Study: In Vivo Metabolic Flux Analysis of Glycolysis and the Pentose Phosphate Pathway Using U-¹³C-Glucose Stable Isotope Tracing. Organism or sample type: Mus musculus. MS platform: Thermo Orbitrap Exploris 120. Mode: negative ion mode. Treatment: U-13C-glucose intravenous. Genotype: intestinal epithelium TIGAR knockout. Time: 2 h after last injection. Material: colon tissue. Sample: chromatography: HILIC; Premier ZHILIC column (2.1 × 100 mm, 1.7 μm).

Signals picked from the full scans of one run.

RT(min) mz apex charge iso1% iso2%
6.16 306.0766 5.8e5 - - -
6.16 607.9244 4.6e5 1 34 -
6.16 623.9241 3.5e5 - - -
6.16 625.9351 3.1e5 1 34 -
6.16 209.0303 2.5e5 - - -
6.17 217.0030 1.8e6 1 11 -
6.17 816.4046 5.0e5 1 46 -
6.17 483.9363 3.8e5 1 23 -
6.17 346.0558 3.4e5 - - -
6.17 545.9321 8.8e5 1 26 -
6.17 535.4494 3.2e5 - - -
6.17 231.1350 2.9e5 - - -
6.18 543.9444 3.5e5 - - -
6.18 815.9052 3.9e5 - - -
6.18 197.8950 3.1e5 - - -
6.19 168.0431 7.8e5 - - -
6.19 393.4902 3.0e5 2 28 -
6.20 356.9898 1.5e6 1 7 6
6.20 660.8833 3.2e5 1 35 -
6.20 318.9893 2.4e5 - - -
6.20 356.9532 2.2e5 - - -
6.20 196.8949 2.0e6 - - -
6.20 178.8843 4.4e5 - - -
6.20 134.8946 4.2e5 - - -
6.20 822.9356 3.7e5 1 33 -
6.21 563.4060 3.4e5 - - -
6.21 336.9998 3.2e5 - - -
6.21 302.0647 2.4e5 - - -
6.22 274.8722 2.7e5 - - -
6.22 241.0595 8.5e5 - - -
6.22 275.0885 6.7e5 1 26 10
6.23 134.8947 6.1e5 - - -
6.24 236.9713 9.8e5 - - -
6.25 96.9696 9.9e5 - - -
6.25 184.9857 6.8e5 1 13 7
6.25 187.9957 2.2e5 - - -
6.25 176.8953 3.4e5 - - -
6.26 317.0991 1.0e6 1 14 -
6.26 402.0807 2.6e5 1 16 -
6.26 417.0243 2.2e5 1 17 -
6.27 114.9341 2.7e5 - - -
6.28 133.0143 1.6e6 - - -
6.28 289.0678 1.1e6 1 12 -
6.28 388.9930 7.9e5 1 10 3
6.28 168.0302 2.9e5 - - -
6.28 114.9341 2.8e5 - - -
6.29 338.0664 2.7e5 1 14 -
6.29 285.0729 2.7e5 1 16 -
6.29 190.9860 2.4e5 - - -
6.29 234.8722 2.3e5 - - -
6.29 134.8947 6.7e5 - - -
6.29 158.9391 4.2e5 - - -
6.29 176.8952 3.2e5 - - -
6.30 338.9887 7.0e5 - - -
6.31 402.0109 1.7e6 1 10 3
6.31 89.0244 6.9e5 - - -
6.32 114.9341 3.0e5 - - -
6.32 195.9058 1.1e6 - - -
6.32 117.9287 6.8e5 1 9 -
6.32 158.9391 4.2e5 - - -
6.32 238.8701 2.8e5 - - -
6.32 98.9490 2.2e5 - - -
6.32 192.9114 4.1e5 - - -
6.32 136.8917 2.4e5 - - -
6.33 176.8953 3.9e5 - - -
6.33 240.8708 3.6e5 - - -
6.33 272.8832 5.6e5 - - -
6.33 179.0561 3.3e5 - - -
6.33 229.9299 2.4e5 - - -
6.33 236.9528 2.3e5 - - -
6.34 168.9893 5.0e5 - - -
6.35 192.9114 3.9e5 - - -
6.35 192.0231 3.9e5 - - -
6.35 261.0728 2.9e5 1 14 -
6.35 237.8712 2.5e5 - - -
6.36 236.9713 1.3e6 - - -
6.36 191.9838 5.8e5 - - -
6.36 179.0561 2.9e5 - - -
6.37 133.0143 1.2e6 - - -
6.37 168.9894 5.3e5 - - -
6.37 115.0037 4.1e5 - - -
6.37 190.9860 2.2e5 - - -
6.38 395.0878 1.2e6 1 16 7
6.38 859.0076 3.1e5 1 46 19
6.38 620.0202 1.4e6 1 21 10
6.38 764.0503 2.4e5 1 37 -
6.39 158.9391 4.7e5 - - -
6.39 115.0037 3.9e5 - - -
6.42 111.0200 1.1e6 - - -
6.42 117.9287 4.7e5 - - -
6.43 268.9368 3.8e5 1 25 -
6.43 269.4357 7.9e5 2 17 -
6.43 599.8998 7.0e5 1 45 11
6.43 158.9391 6.8e5 - - -
6.43 458.9148 3.0e5 - - -
6.43 511.4202 2.8e5 2 33 -
6.44 111.0200 1.2e6 1 7 -
6.44 598.9021 9.4e5 - - -
6.44 564.9519 8.0e5 1 26 15
6.44 184.9547 3.1e5 - - -
6.44 561.8608 2.6e5 1 21 -
6.44 522.4043 2.2e5 2 63 -
6.44 402.9949 1.1e6 - - -
6.44 538.8810 8.6e5 2 39 -
6.44 89.0244 7.4e5 - - -
6.44 196.8949 6.7e5 - - -
6.44 459.9123 4.9e5 1 8 -
6.44 427.8515 4.4e5 - - -
6.44 251.9617 3.3e5 2 27 -
6.44 96.9601 2.7e5 - - -
6.44 540.3794 2.3e5 1 30 17
6.45 112.0121 7.8e5 - - -
6.45 193.0264 9.7e5 - - -
6.45 87.0087 4.4e5 - - -
6.45 129.0194 3.6e5 - - -
6.45 113.0155 2.5e5 - - -
6.45 452.9297 9.1e5 1 17 -
6.45 173.0091 6.6e5 1 18 -
6.45 158.9391 6.5e5 - - -
6.45 446.4416 3.6e5 2 31 -
6.45 194.0298 2.6e5 - - -
6.45 98.9491 2.2e5 - - -
6.46 707.0162 3.2e5 1 19 -
6.46 217.8539 9.0e5 1 6 -
6.46 374.9863 3.9e5 1 10 -
6.46 273.0381 3.3e5 1 12 -
6.47 133.0143 8.9e5 - - -
6.47 214.8593 3.8e5 - - -
6.47 469.9429 2.2e5 - - -
6.48 294.8311 2.9e5 1 33 -
6.48 114.9341 2.3e5 - - -
6.49 141.0169 3.5e5 - - -
6.49 117.9287 5.7e5 - - -
6.49 96.9696 5.2e5 - - -
6.50 192.9114 3.5e5 - - -
6.50 176.8953 3.3e5 - - -
6.50 134.8947 6.4e5 - - -
6.52 166.9751 5.7e5 1 12 -
6.53 497.9368 5.2e5 - - -
6.53 652.0465 3.8e5 1 25 12
6.53 178.8843 2.5e5 - - -
6.53 196.8949 1.0e6 - - -
6.53 498.9343 8.4e5 1 22 5
6.53 226.9419 5.2e5 1 9 8
6.53 266.9004 3.6e5 - - -
6.53 113.0155 2.2e5 - - -
6.54 156.9364 4.0e5 - - -
6.54 325.5196 3.9e5 2 24 -
6.54 141.0169 3.5e5 - - -
6.54 169.9852 2.4e5 - - -
6.54 89.0244 7.6e5 - - -
6.55 444.0235 2.1e5 - - -
6.55 133.0143 8.8e5 - - -
6.55 254.9816 3.0e5 - - -
6.56 696.0229 3.4e5 2 109 -
6.56 179.0561 3.0e5 - - -
6.57 689.0464 2.6e5 - - -
6.57 695.5236 2.5e5 - - -
6.57 133.0143 1.3e6 - - -
6.57 88.0404 2.4e5 - - -
6.58 112.0121 1.3e6 - - -
6.58 667.5641 8.8e5 - - -
6.58 671.0579 4.9e5 - - -
6.58 74.1187 3.3e5 - - -
6.59 670.0631 1.4e6 - - -
6.59 668.5637 1.0e6 1 51 24
6.59 168.9894 5.6e5 - - -
6.59 1002.0991 2.9e5 2 119 -
6.59 175.0177 2.7e5 - - -
6.59 128.0353 9.2e5 - - -
6.59 189.0405 2.2e5 - - -
6.59 129.0194 6.3e5 - - -
6.59 203.0866 6.1e5 - - -
6.59 147.0299 2.8e5 - - -
6.60 112.0122 1.6e6 - - -
6.60 133.0142 1.4e6 - - -
6.60 173.0091 1.2e6 - - -
6.60 286.0504 8.0e5 - - -
6.60 633.1268 6.6e5 - - -
6.60 113.0155 6.6e5 - - -
6.60 194.0298 5.9e5 1 20 -
6.60 614.1423 4.4e5 1 60 -
6.60 143.0462 2.6e5 - - -
6.60 169.0619 2.6e5 - - -
6.60 272.0888 2.1e6 1 15 9
6.60 334.0263 1.8e6 2 29 -
6.60 202.0788 1.3e6 1 12 -
6.60 338.0487 7.9e5 1 17 9
6.60 203.0496 5.3e5 1 18 -
6.60 671.0718 4.4e5 1 63 -
6.60 74.1187 3.7e5 - - -
6.60 134.0176 2.9e5 - - -
6.60 154.9474 2.3e5 - - -
6.60 88.0404 2.2e5 - - -
6.61 362.9939 1.9e6 1 14 6
6.61 193.0264 1.8e6 1 4 6
6.61 133.0143 1.4e6 - - -
6.61 306.0766 1.4e6 1 14 12
6.61 87.0087 8.9e5 1 14 -
6.61 711.0698 7.1e5 1 43 23
